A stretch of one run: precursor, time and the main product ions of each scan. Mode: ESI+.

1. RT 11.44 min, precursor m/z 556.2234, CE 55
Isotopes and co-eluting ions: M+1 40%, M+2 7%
95.0609:13,
112.0873:5,
178.0779:57,
179.0857:100,
180.0891:7

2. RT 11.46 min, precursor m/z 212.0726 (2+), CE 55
56.9656:19,
107.0002:9,
114.9976:5,
116.0056:12,
124.0028:11,
149.0276:11,
157.0443:6,
165.0701:25,
166.0736:7,
167.0382:25,
178.0542:18,
178.0779:85,
179.0859:100,
180.0891:15,
183.0806:17,
184.0838:5,
193.0650:7,
196.0647:8

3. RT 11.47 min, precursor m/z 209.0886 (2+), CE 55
67.0549:4,
69.0707:5,
81.0706:6,
93.0705:5,
95.0860:11,
107.0859:5,
117.9599:10,
120.0810:11,
149.1328:7,
152.0624:7,
153.0701:29,
165.0699:5,
178.0779:8,
179.0861:11,
181.0649:100,
182.0685:6

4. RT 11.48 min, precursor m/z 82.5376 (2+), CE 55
55.0551:29,
56.0503:100,
56.9657:72,
58.1987:9,
59.9052:10,
60.4979:9,
60.9033:9,
66.0984:10,
67.5106:17,
71.0298:25,
71.5021:15,
74.4541:9,
76.5158:18,
77.7140:10,
80.0349:10,
84.7045:10,
97.2564:10,
153.5476:10

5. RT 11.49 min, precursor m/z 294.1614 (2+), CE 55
56.9656:12,
178.0778:55,
179.0859:100,
180.0892:13,
304.8761:10,
312.2211:50,
313.2239:7,
330.2321:12,
353.2475:7

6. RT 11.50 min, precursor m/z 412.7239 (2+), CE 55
178.0778:54,
179.0858:100,
180.0891:14,
197.0122:5,
253.0749:14,
271.0855:7,
297.0648:5,
312.2209:28,
313.2244:5,
330.2314:7

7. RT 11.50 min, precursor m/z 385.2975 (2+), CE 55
57.0707:10,
63.0004:7,
67.0550:6,
71.0863:5,
80.0268:10,
81.0706:33,
84.0814:13,
95.0860:10,
102.0918:29,
120.0577:100,
122.0548:11,
123.1171:27,
178.0779:7,
179.0857:9,
310.3114:5,
311.2947:33,
312.2985:5,
368.3528:9

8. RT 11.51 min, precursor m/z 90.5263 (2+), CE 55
52.0174:7,
65.0394:32,
68.6430:8,
72.9379:19,
77.5444:7,
79.4330:8,
87.0047:27,
88.0048:10,
98.5124:8,
109.9938:8,
113.9641:100,
115.9646:40,
116.9723:21,
131.9745:27,
133.9745:8,
154.9908:16,
170.6669:7,
172.6286:8

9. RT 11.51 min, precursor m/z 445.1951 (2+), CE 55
91.0579:31,
105.0340:56,
149.0234:57,
166.9790:25,
167.0555:12,
178.0779:50,
179.0858:100,
180.0890:16,
182.9743:21,
193.9936:13,
194.9741:46,
202.3869:29,
212.9845:19,
225.0427:16,
238.9637:32,
251.0368:27,
304.8668:17,
324.9807:13

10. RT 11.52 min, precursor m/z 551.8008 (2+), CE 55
178.0778:54,
179.0858:100,
180.0891:15,
197.0122:5,
253.0746:11,
271.0854:6,
297.0644:4,
312.2209:30,
313.2242:6,
330.2316:8

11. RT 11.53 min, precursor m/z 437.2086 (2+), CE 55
130.0100:14,
131.0382:14,
149.0236:11,
149.0486:32,
179.0016:13,
179.0862:15,
186.0076:18,
195.0128:41,
197.0124:40,
202.6348:16,
215.0229:17,
222.9920:18,
235.0640:15,
241.0020:32,
253.0748:100,
271.0853:50,
279.0541:21,
297.0648:46

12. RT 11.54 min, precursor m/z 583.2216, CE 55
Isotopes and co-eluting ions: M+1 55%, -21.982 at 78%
56.9656:6,
58.9571:5,
66.9974:5,
70.0658:6,
155.8152:5,
178.0780:58,
179.0859:100,
180.0889:9,
328.9908:6,
359.7224:5,
375.4360:6,
382.2387:6,
461.0688:5,
531.6553:6

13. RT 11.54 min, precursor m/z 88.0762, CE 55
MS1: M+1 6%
54.9977:1,
70.0658:2,
88.0763:100

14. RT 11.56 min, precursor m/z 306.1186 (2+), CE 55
55.0187:55,
57.0707:51,
71.0863:13,
72.9379:11,
87.0447:100,
105.0339:46,
149.0235:50,
166.9791:38,
173.0108:10,
178.0778:11,
179.0856:26,
194.9742:38,
200.9846:8,
202.1854:19,
202.1974:35,
212.9843:16,
238.9639:23,
251.0367:17

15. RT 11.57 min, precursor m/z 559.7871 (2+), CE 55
149.0236:7,
178.0779:49,
179.0859:100,
180.0891:14,
308.1671:5

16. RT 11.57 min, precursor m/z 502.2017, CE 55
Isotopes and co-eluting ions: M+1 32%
70.0659:7,
165.0701:100,
166.0735:6,
178.0779:9,
179.0857:11

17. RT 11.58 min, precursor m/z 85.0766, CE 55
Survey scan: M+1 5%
58.0659:31,
65.9296:16,
68.0502:26,
80.8967:14,
81.0129:15,
85.0767:100

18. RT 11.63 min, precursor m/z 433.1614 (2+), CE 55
119.0859:4,
165.0700:9,
169.0061:9,
178.0779:73,
179.0859:100,
180.0890:13,
185.0009:5,
187.0164:13,
228.0431:4,
239.0153:4,
353.0950:13

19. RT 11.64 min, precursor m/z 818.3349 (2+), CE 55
171.0442:11,
178.0778:68,
179.0857:100,
180.0890:10,
189.0548:48,
207.0653:11,
212.0708:8,
215.0340:12,
233.0447:6,
241.0536:8,
253.0536:6,
271.0643:6,
273.0434:10

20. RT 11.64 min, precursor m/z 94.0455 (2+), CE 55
53.0394:36,
55.0551:43,
58.8380:26,
58.8629:26,
60.9815:33,
63.4333:23,
63.4799:29,
65.9446:23,
67.0550:100,
67.7128:25,
68.7137:26,
71.0299:46,
75.9623:23,
91.0548:79,
105.0453:29,
145.9358:24,
174.4284:25,
175.6998:26

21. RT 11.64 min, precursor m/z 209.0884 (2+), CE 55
69.0707:5,
81.0705:7,
83.0772:4,
93.0704:6,
94.0736:5,
95.0860:7,
107.0858:5,
108.0894:4,
109.0926:4,
117.9599:14,
118.9678:6,
121.1015:4,
123.1082:8,
124.1114:8,
152.0623:6,
153.0700:27,
181.0650:100,
182.0685:7

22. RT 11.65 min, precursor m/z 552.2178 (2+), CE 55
171.0442:11,
178.0779:67,
179.0859:100,
180.0891:18,
189.0548:49,
207.0654:13,
212.0709:8,
215.0339:10,
233.0449:6,
241.0537:8,
271.0641:5,
273.0435:9

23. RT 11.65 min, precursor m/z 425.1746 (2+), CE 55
95.0860:6,
171.0442:14,
178.0779:66,
179.0859:100,
180.0891:15,
189.0548:71,
190.0580:4,
207.0654:14,
212.0708:11,
215.0340:13,
233.0445:7,
241.0544:4,
273.0435:7

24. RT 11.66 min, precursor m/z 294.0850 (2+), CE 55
67.0549:9,
69.0707:4,
71.0861:4,
72.0815:5,
81.0706:8,
95.0859:7,
100.0760:4,
165.0697:6,
178.0778:44,
179.0859:100,
180.0890:19,
186.0199:6,
202.1960:31,
204.0302:7,
205.0647:5,
234.0920:7,
304.8783:17,
312.2205:9

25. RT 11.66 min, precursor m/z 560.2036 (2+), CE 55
165.0701:9,
169.0060:8,
178.0778:73,
179.0858:100,
180.0890:12,
185.0009:6,
187.0166:11,
205.0272:5,
353.0947:17

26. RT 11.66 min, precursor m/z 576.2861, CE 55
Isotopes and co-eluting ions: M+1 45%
72.0815:13,
178.0779:32,
179.0857:100,
180.0890:7,
304.8761:17

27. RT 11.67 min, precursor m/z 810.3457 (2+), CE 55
165.0700:8,
173.0773:26,
178.0778:73,
179.0858:100,
180.0891:12,
191.0878:29,
192.0893:4,
255.0868:9

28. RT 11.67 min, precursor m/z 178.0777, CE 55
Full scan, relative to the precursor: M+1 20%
152.0621:1,
176.0624:1,
178.0777:100

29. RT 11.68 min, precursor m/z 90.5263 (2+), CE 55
57.9356:8,
65.0393:7,
71.2264:5,
72.9379:19,
87.0047:32,
88.0049:23,
97.0100:10,
98.5127:9,
108.9587:10,
113.9641:100,
115.9645:59,
116.9723:18,
117.9600:15,
118.9679:5,
131.9745:36,
133.9749:12,
154.9905:13,
156.9911:5

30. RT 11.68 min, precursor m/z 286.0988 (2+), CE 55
153.0036:7,
155.0191:8,
169.0286:5,
171.0141:43,
171.0442:20,
178.0779:81,
179.0860:100,
180.0891:11,
189.0548:71,
207.0655:15,
212.0709:8,
215.0341:11,
233.0448:6,
241.0538:6,
256.2638:5,
273.0435:7

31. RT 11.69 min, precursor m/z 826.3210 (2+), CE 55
165.0701:8,
169.0060:7,
178.0779:75,
179.0857:100,
180.0891:9,
185.0010:4,
187.0166:10,
205.0272:4,
228.0430:5,
335.0842:6,
353.0948:23

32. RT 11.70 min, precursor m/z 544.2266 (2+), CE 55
165.0699:8,
173.0773:22,
178.0779:60,
179.0859:100,
180.0889:8,
191.0878:30,
255.0868:6

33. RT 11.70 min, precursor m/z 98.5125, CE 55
55.0187:11,
55.0551:100,
56.0139:57,
70.0659:6

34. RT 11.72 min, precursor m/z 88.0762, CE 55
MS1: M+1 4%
50.0361:1,
66.0950:1,
70.0659:1,
88.0763:100

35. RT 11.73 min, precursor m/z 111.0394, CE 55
52.9051:33,
59.0063:40,
69.0454:32,
70.0660:98,
70.9426:47,
87.0049:36,
88.0051:52,
88.9531:33,
97.0101:100

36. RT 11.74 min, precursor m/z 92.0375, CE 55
52.0191:100,
59.9311:14,
65.0394:15,
70.9764:11,
80.9058:11,
81.0402:11,
89.0024:23

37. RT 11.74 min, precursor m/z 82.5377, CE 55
55.0551:9,
56.0503:100,
56.9657:12

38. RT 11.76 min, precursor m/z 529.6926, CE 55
84.9194:30,
112.0672:28,
178.0777:49,
179.0856:69,
235.1133:21,
304.8641:100,
307.2037:23

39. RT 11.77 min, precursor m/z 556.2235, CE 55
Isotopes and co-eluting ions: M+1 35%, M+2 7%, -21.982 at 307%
95.0609:9,
178.0779:53,
179.0857:100,
180.0890:6

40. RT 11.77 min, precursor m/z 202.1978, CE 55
98.0172:48,
102.0383:50,
120.1487:55,
121.0435:100,
171.0141:52

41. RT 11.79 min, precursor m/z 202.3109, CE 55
70.9425:61,
107.0265:67,
110.0939:51,
119.0861:77,
125.1539:55,
133.1015:75,
171.0140:100

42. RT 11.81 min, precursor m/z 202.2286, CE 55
52.9075:88,
61.0498:91,
80.8701:75,
125.9811:83,
152.0433:100,
171.0139:97

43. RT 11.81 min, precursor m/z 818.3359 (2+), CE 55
171.0443:13,
178.0779:70,
179.0858:100,
180.0891:13,
189.0548:51,
207.0655:10,
212.0708:7,
215.0340:12,
233.0447:6,
241.0538:10,
253.0538:6,
271.0643:6,
273.0435:11

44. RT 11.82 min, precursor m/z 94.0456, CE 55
53.0394:65,
65.9208:28,
67.0550:100,
68.0504:28,
77.0395:44,
91.0549:78

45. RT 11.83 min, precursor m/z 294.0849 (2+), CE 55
67.0551:7,
69.0707:5,
72.0817:5,
81.0706:7,
95.0499:6,
95.0860:4,
130.0653:13,
165.0705:10,
168.0091:5,
178.0779:56,
179.0859:100,
180.0889:15,
186.0205:5,
202.2334:20,
204.0307:10,
205.0655:6,
234.0916:7,
304.8795:12

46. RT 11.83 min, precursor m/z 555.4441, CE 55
95.0610:9,
178.0779:63,
179.0857:100

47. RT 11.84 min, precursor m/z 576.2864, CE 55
72.0815:12,
98.0608:4,
178.0779:33,
179.0858:100,
180.0893:8,
202.9359:17,
304.8625:7,
304.8839:5

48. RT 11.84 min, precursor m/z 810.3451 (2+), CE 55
165.0702:7,
173.0774:23,
178.0780:63,
179.0859:100,
180.0893:8,
191.0880:26,
196.0935:5,
255.0869:10

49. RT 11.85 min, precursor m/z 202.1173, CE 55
67.0552:73,
84.9603:100,
96.8913:58,
105.0705:79,
111.9527:58,
119.0106:59,
145.1018:98,
159.1165:63

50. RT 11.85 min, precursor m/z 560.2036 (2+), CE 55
165.0702:8,
169.0061:6,
178.0779:72,
179.0861:100,
180.0896:27,
181.0926:11,
185.0011:4,
187.0166:11,
205.0273:5,
353.0948:14

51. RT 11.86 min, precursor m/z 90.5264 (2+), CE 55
65.0394:21,
72.9378:19,
87.0047:29,
88.0048:21,
96.0099:10,
97.0099:10,
98.5125:13,
98.9621:8,
99.5127:18,
108.9587:14,
113.9641:100,
115.9645:57,
116.9723:24,
117.9598:16,
131.9745:35,
133.9747:16,
154.9904:10,
156.9909:6

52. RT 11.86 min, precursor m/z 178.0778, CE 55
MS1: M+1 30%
152.0621:1,
176.0622:1,
178.0777:100

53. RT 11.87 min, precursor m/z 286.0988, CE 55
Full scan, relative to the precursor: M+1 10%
56.9656:5,
169.0285:9,
171.0139:9,
171.0443:15,
178.0778:100,
179.0860:75,
180.0890:10,
189.0548:62,
207.0654:16,
212.0708:8,
215.0336:5,
241.0538:7,
273.0433:9

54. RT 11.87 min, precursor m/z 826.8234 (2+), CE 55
165.0701:7,
169.0060:6,
178.0778:74,
179.0858:100,
180.0891:14,
185.0010:5,
187.0166:11,
205.0272:4,
228.0431:4,
335.0843:5,
353.0948:20,
354.0978:4

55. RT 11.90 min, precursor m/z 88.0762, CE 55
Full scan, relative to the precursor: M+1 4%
58.8897:1,
58.8913:1,
66.0502:1,
70.0659:2,
88.0763:100

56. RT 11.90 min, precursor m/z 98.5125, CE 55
53.0394:4,
55.0187:7,
55.0551:100,
56.0139:55,
56.0504:8,
56.9431:7,
56.9657:9,
57.9356:10,
66.0287:4,
66.0354:4,
70.0660:11,
72.9379:5,
81.0454:6,
82.0660:6

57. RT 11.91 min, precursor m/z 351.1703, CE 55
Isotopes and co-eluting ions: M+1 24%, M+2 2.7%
59.0319:4,
61.0113:6,
67.0550:5,
69.0706:13,
73.0477:4,
75.0267:9,
77.0424:13,
79.0217:5,
83.0861:5,
91.0580:11,
93.0373:14,
178.0779:69,
179.0858:100,
180.0889:6

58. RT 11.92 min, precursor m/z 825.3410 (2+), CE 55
171.0444:5,
178.0779:72,
179.0860:100,
180.0892:14,
189.0549:22,
203.0705:13,
207.0657:5,
212.0709:5,
215.0341:5,
229.0499:7,
241.0538:6,
271.0645:5,
273.0439:7

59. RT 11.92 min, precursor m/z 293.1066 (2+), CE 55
130.0654:5,
178.0779:79,
179.0859:100,
180.0892:11,
183.0444:15,
185.0600:9,
201.0549:6,
203.0706:48,
221.0812:16,
226.0867:9,
229.0498:11,
241.0539:7,
247.0603:4,
273.0432:7

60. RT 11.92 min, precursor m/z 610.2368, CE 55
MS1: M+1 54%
152.0625:4,
165.0700:7,
167.0858:100,
168.0893:7,
177.0704:5,
179.0861:5,
195.0807:77,
196.0841:5,
205.0762:9

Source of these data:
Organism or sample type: Bacteroides thetaiotaomicron
Acquired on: Thermo Q-Exactive HF
Study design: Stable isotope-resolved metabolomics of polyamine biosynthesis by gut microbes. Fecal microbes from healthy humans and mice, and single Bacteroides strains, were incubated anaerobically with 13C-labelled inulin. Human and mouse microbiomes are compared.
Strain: ATCC 29148
Time: 24 h
Material: microbial cells
Method: Fmoc-derivatization-LC-HRMS
Treatment: 13C-labelled inulin tracer
Dataset: Investigation of polyamine biosynthesis and metabolism in gut microbiome by stale isotope resolved metabolomics
